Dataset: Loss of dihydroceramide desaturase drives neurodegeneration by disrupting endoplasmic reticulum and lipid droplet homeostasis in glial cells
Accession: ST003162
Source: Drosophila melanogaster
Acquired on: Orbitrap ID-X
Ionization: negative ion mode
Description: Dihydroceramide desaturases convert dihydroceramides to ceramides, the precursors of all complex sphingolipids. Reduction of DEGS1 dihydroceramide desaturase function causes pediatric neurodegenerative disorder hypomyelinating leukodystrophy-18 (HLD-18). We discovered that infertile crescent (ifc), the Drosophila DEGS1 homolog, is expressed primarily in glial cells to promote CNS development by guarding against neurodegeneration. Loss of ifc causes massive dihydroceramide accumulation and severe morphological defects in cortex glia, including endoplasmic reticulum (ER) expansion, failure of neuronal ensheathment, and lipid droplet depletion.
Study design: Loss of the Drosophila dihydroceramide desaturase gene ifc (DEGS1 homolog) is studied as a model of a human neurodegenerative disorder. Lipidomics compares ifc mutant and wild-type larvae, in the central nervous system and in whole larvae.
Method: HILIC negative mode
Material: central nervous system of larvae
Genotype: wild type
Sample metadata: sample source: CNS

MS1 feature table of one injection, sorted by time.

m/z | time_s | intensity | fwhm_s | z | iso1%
557.144 | 343 | 3.6e3 | 9 | - | -
132.030 | 343 | 3.1e3 | 30 | - | -
336.898 | 343 | 2.6e3 | 15 | - | -
100.040 | 343 | 2.5e3 | 36 | - | -
74.991 | 343 | 2.3e3 | 43 | - | -
127.897 | 343 | 2.3e3 | 18 | - | -
179.056 | 343 | 2.2e3 | 26 | - | -
242.052 | 343 | 2.1e3 | 28 | - | -
215.056 | 343 | 2.0e3 | 17 | - | -
144.030 | 343 | 2.0e3 | 65 | - | -
135.020 | 343 | 2.0e3 | 30 | - | -
77.014 | 343 | 1.8e3 | 32 | - | -
188.053 | 345 | 1.3e4 | 13 | - | -
125.900 | 345 | 6.8e3 | 20 | - | -
144.066 | 345 | 5.7e3 | 13 | - | -
156.041 | 345 | 3.3e3 | 7 | - | -
129.038 | 345 | 2.8e3 | 34 | - | -
99.045 | 345 | 2.2e3 | 20 | - | -
150.056 | 345 | 1.8e3 | 13 | - | -
112.052 | 347 | 8.9e3 | 147 | - | -
139.051 | 347 | 3.4e3 | 18 | - | -
108.020 | 347 | 3.2e3 | 17 | - | -
164.072 | 347 | 3.1e3 | 29 | - | -
115.051 | 347 | 2.8e3 | 24 | - | -
71.014 | 347 | 2.3e3 | 20 | - | -
86.025 | 347 | 2.2e3 | 9 | - | -
159.066 | 347 | 1.9e3 | 42 | - | -
92.025 | 349 | 8.1e3 | 33 | - | -
124.040 | 349 | 3.2e3 | 39 | - | -
143.108 | 349 | 2.9e3 | 20 | - | -
217.021 | 349 | 2.8e3 | 67 | - | -
320.011 | 349 | 2.7e3 | 11 | - | -
357.091 | 349 | 2.6e3 | 7 | - | -
123.056 | 349 | 2.5e3 | 26 | - | -
113.024 | 349 | 2.3e3 | 29 | - | -
144.067 | 351 | 1.6e4 | 9 | - | -
357.134 | 351 | 5.6e3 | 15 | - | -
337.063 | 351 | 5.6e3 | 11 | - | -
170.046 | 351 | 5.6e3 | 11 | - | -
250.020 | 351 | 3.1e3 | 11 | - | -
101.061 | 351 | 2.4e3 | 16 | - | -
154.942 | 351 | 2.3e3 | 15 | - | -
102.055 | 352 | 1.9e4 | 11 | - | -
635.144 | 352 | 9.7e3 | 9 | 1 | 23
306.065 | 352 | 7.7e3 | 7 | - | -
89.043 | 352 | 4.7e3 | 9 | - | -
120.057 | 352 | 4.3e3 | 24 | - | -
497.095 | 352 | 3.8e3 | 11 | - | -
81.046 | 352 | 3.3e3 | 18 | - | -
73.029 | 352 | 3.1e3 | 24 | - | -
162.982 | 352 | 3.1e3 | 7 | - | -
153.030 | 352 | 3.1e3 | 14 | - | -
517.166 | 352 | 3.0e3 | 11 | - | -
156.041 | 352 | 2.8e3 | 9 | - | -
306.061 | 352 | 2.8e3 | 9 | - | -
217.083 | 352 | 2.3e3 | 11 | - | -
331.055 | 352 | 2.2e3 | 7 | - | -
327.997 | 352 | 2.1e3 | 11 | - | -
184.002 | 352 | 2.0e3 | 13 | - | -
328.059 | 354 | 1.7e4 | 13 | - | -
272.089 | 354 | 9.6e3 | 11 | - | -
475.113 | 354 | 8.6e3 | 9 | - | -
159.031 | 354 | 7.7e3 | 31 | - | -
125.900 | 354 | 6.9e3 | 9 | - | -
189.088 | 354 | 6.4e3 | 9 | - | -
135.045 | 354 | 6.2e3 | 29 | - | -
129.019 | 354 | 5.1e3 | 24 | - | -
147.043 | 354 | 5.1e3 | 9 | - | -
152.532 | 354 | 4.9e3 | 9 | - | -
91.040 | 354 | 4.5e3 | 45 | - | -
76.519 | 354 | 3.8e3 | 9 | - | -
158.036 | 354 | 3.1e3 | 11 | - | -
173.045 | 354 | 2.9e3 | 18 | - | -
100.040 | 354 | 2.9e3 | 9 | - | -
132.057 | 354 | 2.5e3 | 16 | - | -
158.047 | 354 | 2.4e3 | 41 | - | -
126.056 | 354 | 2.4e3 | 18 | - | -
202.062 | 354 | 2.3e3 | 22 | - | -
657.127 | 354 | 2.3e3 | 7 | - | -
94.030 | 354 | 2.2e3 | 13 | - | -
155.036 | 354 | 2.2e3 | 29 | - | -
203.057 | 354 | 2.1e3 | 22 | - | -
315.075 | 354 | 2.0e3 | 11 | - | -
117.018 | 356 | 1.9e4 | 7 | - | -
147.047 | 356 | 1.9e4 | 11 | - | -
146.042 | 356 | 1.5e4 | 13 | - | -
136.051 | 356 | 8.0e3 | 7 | - | -
231.063 | 356 | 7.7e3 | 7 | - | -
118.041 | 356 | 6.0e3 | 13 | - | -
109.041 | 356 | 5.2e3 | 42 | - | -
142.041 | 356 | 3.7e3 | 13 | - | -
111.056 | 356 | 3.4e3 | 37 | - | -
155.058 | 356 | 3.4e3 | 9 | - | -
146.038 | 356 | 2.5e3 | 5 | - | -
169.062 | 356 | 2.4e3 | 23 | - | -
145.051 | 356 | 2.3e3 | 45 | - | -
488.027 | 356 | 2.2e3 | 11 | - | -
331.556 | 358 | 6.9e3 | 9 | - | -
156.946 | 358 | 5.5e3 | 73 | - | -
73.029 | 358 | 5.4e3 | 13 | - | -
144.057 | 358 | 3.5e3 | 7 | - | -
217.058 | 358 | 3.3e3 | 7 | - | -
127.897 | 358 | 2.8e3 | 11 | - | -
199.170 | 358 | 2.1e3 | 14 | - | -
137.036 | 360 | 1.6e4 | 13 | - | -
93.045 | 360 | 1.4e4 | 9 | - | -
155.059 | 360 | 1.4e4 | 9 | - | -
323.097 | 360 | 1.2e4 | 7 | - | -
261.073 | 360 | 1.1e4 | 11 | - | -
118.041 | 360 | 8.6e3 | 9 | - | -
103.040 | 360 | 7.0e3 | 13 | - | -
309.132 | 360 | 6.0e3 | 7 | - | -
154.947 | 360 | 5.8e3 | 5 | - | -
112.040 | 360 | 5.3e3 | 26 | - | -
365.151 | 360 | 4.4e3 | 9 | - | -
120.057 | 360 | 4.4e3 | 20 | - | -
102.020 | 360 | 4.0e3 | 7 | - | -
110.025 | 360 | 3.7e3 | 20 | - | -
108.057 | 360 | 3.6e3 | 9 | - | -
115.003 | 360 | 3.4e3 | 16 | - | -
162.031 | 360 | 3.2e3 | 13 | - | -
129.056 | 360 | 3.2e3 | 11 | - | -
85.004 | 360 | 2.6e3 | 23 | - | -
115.076 | 360 | 2.5e3 | 39 | - | -
227.992 | 360 | 2.5e3 | 20 | - | -
174.036 | 361 | 2.5e4 | 9 | - | -
365.052 | 361 | 1.5e4 | 9 | - | -
171.006 | 361 | 8.3e3 | 9 | - | -
331.114 | 361 | 6.7e3 | 7 | - | -
175.038 | 361 | 6.6e3 | 5 | - | -
367.047 | 361 | 5.7e3 | 9 | - | -
110.071 | 361 | 4.8e3 | 11 | - | -
156.030 | 361 | 4.7e3 | 7 | - | -
81.046 | 361 | 4.3e3 | 20 | - | -
256.096 | 361 | 3.9e3 | 7 | - | -
197.022 | 361 | 2.2e3 | 7 | - | -
173.047 | 361 | 1.9e3 | 120 | - | -
351.092 | 363 | 1.1e4 | 7 | - | -
125.900 | 363 | 7.2e3 | 9 | - | -
121.029 | 363 | 7.0e3 | 13 | - | -
174.957 | 363 | 6.1e3 | 31 | - | -
161.046 | 363 | 2.2e3 | 20 | - | -
503.109 | 363 | 2.1e3 | 11 | - | -
114.020 | 365 | 2.4e4 | 20 | - | -
196.023 | 365 | 1.4e4 | 9 | - | -
174.034 | 365 | 1.1e4 | 11 | - | -
112.040 | 365 | 8.5e3 | 13 | - | -
131.035 | 365 | 4.0e3 | 9 | - | -
385.129 | 365 | 3.5e3 | 9 | - | -
114.018 | 365 | 3.5e3 | 25 | - | -
86.025 | 365 | 3.4e3 | 18 | - | -
105.046 | 365 | 3.1e3 | 13 | - | -
108.020 | 365 | 3.1e3 | 16 | - | -
144.057 | 365 | 2.8e3 | 15 | - | -
174.030 | 365 | 2.6e3 | 18 | - | -
98.967 | 365 | 2.5e3 | 13 | - | -
540.100 | 365 | 2.5e3 | 7 | - | -
336.086 | 365 | 2.2e3 | 7 | - | -
182.036 | 365 | 1.9e3 | 63 | - | -
329.073 | 365 | 1.8e3 | 11 | - | -
115.004 | 367 | 9.2e3 | 11 | - | -
156.030 | 367 | 7.5e3 | 7 | - | -
96.977 | 367 | 7.4e3 | 14 | - | -
107.934 | 367 | 2.9e3 | 11 | - | -
174.024 | 367 | 2.6e3 | 11 | - | -
122.025 | 367 | 2.2e3 | 13 | - | -
174.057 | 367 | 2.0e3 | 7 | - | -
130.049 | 369 | 1.5e4 | 11 | - | -
329.061 | 369 | 1.4e4 | 7 | - | -
154.012 | 369 | 6.6e3 | 9 | - | -
127.051 | 369 | 5.4e3 | 20 | - | -
102.020 | 369 | 4.4e3 | 7 | - | -
309.082 | 369 | 2.7e3 | 7 | - | -
273.966 | 369 | 2.0e3 | 9 | - | -
287.050 | 370 | 1.4e4 | 7 | - | -
142.051 | 370 | 4.9e3 | 9 | - | -
93.019 | 370 | 3.4e3 | 16 | - | -
127.051 | 372 | 2.4e4 | 9 | - | -
167.044 | 372 | 6.4e3 | 7 | - | -
85.029 | 372 | 4.2e3 | 25 | - | -
143.071 | 372 | 2.0e3 | 20 | - | -
116.934 | 374 | 5.8e3 | 23 | - | -
540.056 | 374 | 5.3e3 | 11 | - | -
148.052 | 374 | 4.1e3 | 27 | - | -
94.013 | 374 | 3.7e3 | 11 | - | -
129.055 | 374 | 3.3e3 | 21 | - | -
129.031 | 374 | 2.1e3 | 5 | - | -
159.031 | 376 | 7.9e3 | 20 | - | -
100.986 | 376 | 7.2e3 | 20 | - | -
78.959 | 376 | 7.1e3 | 5 | - | -
111.020 | 376 | 7.0e3 | 14 | - | -
88.004 | 376 | 6.3e3 | 22 | - | -
133.041 | 376 | 6.0e3 | 23 | - | -
171.068 | 376 | 5.4e3 | 36 | - | -
110.025 | 376 | 4.9e3 | 12 | - | -
102.019 | 376 | 4.8e3 | 11 | - | -
113.034 | 376 | 4.6e3 | 18 | - | -
255.227 | 376 | 4.4e3 | 23 | - | -
269.249 | 376 | 3.9e3 | 12 | - | -
488.162 | 376 | 3.9e3 | 9 | - | -
